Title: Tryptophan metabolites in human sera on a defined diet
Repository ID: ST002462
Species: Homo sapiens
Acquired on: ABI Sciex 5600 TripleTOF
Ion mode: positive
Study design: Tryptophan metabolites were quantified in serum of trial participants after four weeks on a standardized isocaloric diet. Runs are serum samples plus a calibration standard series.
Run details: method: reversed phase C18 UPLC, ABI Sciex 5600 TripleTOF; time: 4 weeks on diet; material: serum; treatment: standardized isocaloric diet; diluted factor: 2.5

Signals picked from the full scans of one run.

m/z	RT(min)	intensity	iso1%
205.108	1.42	2.1e2	-
235.196	1.42	2.0e2	-
186.004	1.42	2.0e2	-
249.216	1.42	1.9e2	-
221.140	1.42	1.8e2	-
226.284	1.42	1.7e2	-
297.290	1.42	1.7e2	-
117.970	1.42	1.7e2	-
135.016	1.42	1.7e2	-
278.254	1.42	1.7e2	-
166.105	1.42	1.6e2	-
168.083	1.42	1.4e2	-
140.082	1.42	1.4e2	-
217.129	1.42	1.3e2	-
367.343	1.42	1.2e2	-
159.128	1.42	1.1e2	-
180.087	1.42	9.2e1	-
261.178	1.42	9.0e1	-
99.125	1.42	8.0e1	-
175.056	1.42	7.4e1	-
160.111	1.42	7.1e1	-
203.992	1.42	6.7e1	-
131.130	1.42	6.4e1	-
125.108	1.42	4.9e1	-
140.974	1.42	4.4e1	-
137.144	1.42	4.4e1	-
189.976	1.46	3.1e2	-
72.942	1.46	1.7e2	-
120.091	1.46	1.1e2	-
98.969	1.50	3.4e2	-
124.976	1.50	3.4e2	-
384.349	1.50	3.2e2	-
175.994	1.50	3.0e2	-
241.279	1.50	2.9e2	-
149.106	1.50	2.8e2	-
239.965	1.50	2.7e2	-
94.973	1.50	2.4e2	-
85.947	1.50	2.2e2	-
313.180	1.50	2.1e2	-
154.099	1.50	2.1e2	-
